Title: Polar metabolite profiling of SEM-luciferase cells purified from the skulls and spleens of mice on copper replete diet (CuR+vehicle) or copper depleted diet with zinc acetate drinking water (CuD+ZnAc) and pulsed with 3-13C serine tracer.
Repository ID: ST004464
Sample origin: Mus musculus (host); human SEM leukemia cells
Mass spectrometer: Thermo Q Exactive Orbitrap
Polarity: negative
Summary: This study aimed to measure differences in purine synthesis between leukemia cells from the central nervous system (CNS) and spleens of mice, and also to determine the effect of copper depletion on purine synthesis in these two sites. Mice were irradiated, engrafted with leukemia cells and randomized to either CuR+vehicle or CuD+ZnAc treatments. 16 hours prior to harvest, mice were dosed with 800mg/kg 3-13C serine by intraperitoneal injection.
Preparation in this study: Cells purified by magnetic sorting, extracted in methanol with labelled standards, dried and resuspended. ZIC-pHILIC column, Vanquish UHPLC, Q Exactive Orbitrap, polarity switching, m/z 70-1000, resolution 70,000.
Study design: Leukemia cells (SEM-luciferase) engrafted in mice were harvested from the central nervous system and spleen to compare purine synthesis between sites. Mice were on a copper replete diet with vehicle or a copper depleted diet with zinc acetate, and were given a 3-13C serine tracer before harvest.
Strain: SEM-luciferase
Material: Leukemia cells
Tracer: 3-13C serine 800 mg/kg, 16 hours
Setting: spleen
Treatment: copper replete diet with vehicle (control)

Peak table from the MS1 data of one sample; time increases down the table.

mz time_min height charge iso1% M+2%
185.119 13.99 6.4e4 - - -
369.009 14.00 7.5e4 - - -
120.046 14.00 6.2e4 - - -
333.048 14.02 4.3e5 - - -
125.900 14.02 2.4e5 - - -
124.004 14.02 6.4e4 - - -
183.989 14.02 6.4e4 - - -
563.951 14.04 8.0e4 - - -
136.863 14.04 7.8e4 - - -
197.977 14.06 1.4e5 - - -
382.966 14.06 1.3e5 - - -
91.030 14.06 1.0e5 - - -
100.012 14.06 7.6e4 - - -
365.038 14.06 6.5e4 - - -
315.037 14.06 6.4e4 - - -
112.052 14.06 6.1e4 - - -
126.056 14.08 7.6e4 - - -
250.146 14.08 6.6e4 - - -
206.047 14.08 6.3e4 - - -
331.032 14.10 3.9e5 - - -
349.043 14.10 1.2e5 - - -
208.026 14.10 7.0e4 - - -
105.936 14.10 6.7e4 - - -
197.997 14.12 1.3e5 - - -
260.993 14.12 8.1e4 - - -
172.026 14.12 7.8e4 - - -
202.073 14.12 7.5e4 - - -
160.026 14.12 7.4e4 - - -
130.015 14.12 7.1e4 - - -
164.984 14.12 6.6e4 - - -
215.020 14.12 6.4e4 - - -
231.088 14.12 6.3e4 - - -
138.056 14.12 6.0e4 - - -
112.988 14.14 6.2e5 - - -
140.983 14.14 8.2e4 - - -
141.031 14.14 8.1e4 - - -
106.996 14.16 2.6e6 - - -
442.934 14.16 1.9e5 - - -
541.070 14.16 1.4e5 - - -
222.041 14.16 7.0e4 - - -
212.021 14.16 6.3e4 - - -
127.077 14.16 6.3e4 - - -
183.030 14.16 6.1e4 - - -
229.995 14.20 7.3e4 - - -
261.062 14.20 7.2e4 - - -
94.984 14.22 7.7e4 - - -
270.940 14.22 7.6e4 - - -
131.072 14.22 6.2e4 - - -
116.929 14.24 1.1e6 - - -
125.900 14.24 2.1e5 - - -
163.041 14.24 9.3e4 - - -
174.013 14.24 7.0e4 - - -
336.900 14.24 6.7e4 - - -
229.072 14.24 6.6e4 - - -
103.999 14.26 6.1e4 - - -
431.048 14.28 1.6e5 - - -
169.008 14.30 8.0e4 - - -
127.004 14.32 1.6e6 - - -
80.965 14.32 1.4e6 - - -
236.005 14.32 2.2e5 - - -
341.110 14.32 7.7e4 - - -
125.007 14.32 7.2e4 - - -
125.900 14.34 2.2e5 - - -
228.994 14.34 1.5e5 - - -
197.997 14.34 1.4e5 - - -
182.046 14.34 7.7e4 - - -
291.954 14.34 6.7e4 - - -
135.895 14.34 6.7e4 - - -
178.015 14.34 6.0e4 - - -
205.095 14.36 1.5e5 - - -
245.088 14.36 7.1e4 - - -
182.110 14.40 7.4e4 - - -
201.982 14.40 6.5e4 - - -
173.105 14.42 6.1e5 - - -
138.094 14.42 2.7e5 - - -
125.900 14.42 2.2e5 - - -
131.083 14.42 1.4e5 - - -
252.967 14.42 1.0e5 - - -
116.929 14.44 1.9e6 - - -
183.113 14.44 1.7e6 - - -
254.982 14.44 7.9e5 1 7 -
196.977 14.44 1.6e5 - - -
197.978 14.44 1.6e5 - - -
297.913 14.44 6.6e4 - - -
274.951 14.46 2.1e5 - - -
290.946 14.46 1.5e5 - - -
205.072 14.46 7.2e4 - - -
160.026 14.46 6.7e4 - - -
136.863 14.46 6.1e4 - - -
117.929 14.48 2.2e5 - - -
136.892 14.48 1.8e5 - - -
192.912 14.48 1.5e5 - - -
271.229 14.48 9.5e4 - - -
154.987 14.48 7.5e4 - - -
285.208 14.48 7.3e4 - - -
272.985 14.50 8.1e4 - - -
127.004 14.52 1.6e6 - - -
112.938 14.52 1.0e5 - - -
546.977 14.52 9.8e4 - - -
216.016 14.52 8.4e4 - - -
199.025 14.52 7.1e4 - - -
174.963 14.52 6.1e4 - - -
166.999 14.53 7.9e4 - - -
165.067 14.53 7.3e4 - - -
169.099 14.53 7.3e4 - - -
202.073 14.53 6.8e4 - - -
259.047 14.55 2.3e5 - - -
277.057 14.55 2.1e5 - - -
196.904 14.55 1.3e5 - - -
127.077 14.55 6.4e4 - - -
80.965 14.57 1.2e6 - - -
197.978 14.57 1.6e5 - - -
243.180 14.57 6.9e4 - - -
150.056 14.57 6.6e4 - - -
99.926 14.57 6.3e4 - - -
208.986 14.59 1.5e5 - - -
127.004 14.61 1.5e6 - - -
229.977 14.61 7.0e5 - - -
125.900 14.61 2.5e5 - - -
185.987 14.61 2.4e5 - - -
381.971 14.61 8.7e4 - - -
211.984 14.61 7.4e4 - - -
215.978 14.61 6.9e4 - - -
139.040 14.61 6.9e4 - - -
157.062 14.61 6.7e4 - - -
124.004 14.61 6.7e4 - - -
194.906 14.63 2.6e6 - - -
116.929 14.63 1.8e6 - - -
272.884 14.63 6.3e5 - - -
195.906 14.63 4.2e5 - - -
274.881 14.63 6.2e4 - - -
164.989 14.63 6.0e4 - - -
197.997 14.65 1.1e5 - - -
222.086 14.65 6.2e4 - - -
193.036 14.65 6.0e4 - - -
134.895 14.67 4.6e5 - - -
273.943 14.67 9.2e4 - - -
229.036 14.67 6.4e4 - - -
185.119 14.71 7.0e4 - - -
197.046 14.71 6.3e4 - - -
102.020 14.71 6.0e4 - - -
114.937 14.73 8.9e4 - - -
291.954 14.73 6.5e4 - - -
116.929 14.75 1.7e6 - - -
125.900 14.75 2.5e5 - - -
350.862 14.77 1.0e5 - - -
89.025 14.79 1.1e6 - - -
129.031 14.79 9.9e5 - - -
273.884 14.79 1.4e5 - - -
314.887 14.79 7.3e4 - - -
178.015 14.79 6.1e4 - - -
80.965 14.81 1.4e6 - - -
197.980 14.81 1.3e5 - - -
298.915 14.81 1.0e5 - - -
153.992 14.81 9.3e4 - - -
146.966 14.81 7.4e4 - - -
130.999 14.81 6.2e4 - - -
309.172 14.81 6.2e4 - - -
206.164 14.85 6.0e4 - - -
382.966 14.87 7.7e4 - - -
112.988 14.89 4.8e5 - - -
276.932 14.89 7.4e4 - - -
285.208 14.89 6.6e4 - - -
373.043 14.91 1.8e5 - - -
134.865 14.91 1.6e5 - - -
124.988 14.91 7.2e4 - - -
264.900 14.91 6.7e4 - - -
231.052 14.91 6.3e4 - - -
327.191 14.91 6.3e4 - - -
175.033 14.93 1.3e5 - - -
197.997 14.93 1.1e5 - - -
136.863 14.93 7.9e4 - - -
283.192 14.93 6.0e4 - - -
130.015 14.95 6.4e4 - - -
269.249 14.97 8.9e4 - - -
116.072 14.99 8.4e4 - - -
206.047 14.99 6.4e4 - - -
254.982 15.01 5.8e5 - - -
242.962 15.03 6.4e4 - - -
132.868 15.05 2.6e5 - - -
203.093 15.05 7.7e4 - - -
112.988 15.07 4.8e5 - - -
72.009 15.07 7.9e4 - - -
305.053 15.07 7.4e4 - - -
250.145 15.07 6.5e4 - - -
120.046 15.07 6.3e4 - - -
165.067 15.11 6.6e4 - - -
102.002 15.13 8.1e4 - - -
112.988 15.15 3.8e5 - - -
214.072 15.15 8.1e4 - - -
108.004 15.15 6.2e4 - - -
116.929 15.16 1.5e6 - - -
336.021 15.16 6.7e4 - - -
194.940 15.16 6.2e4 - - -
201.982 15.16 6.2e4 - - -
127.004 15.20 1.5e6 - - -
311.881 15.20 2.5e5 - - -
378.989 15.20 2.3e5 - - -
150.057 15.20 8.5e4 - - -
109.030 15.20 7.6e4 - - -
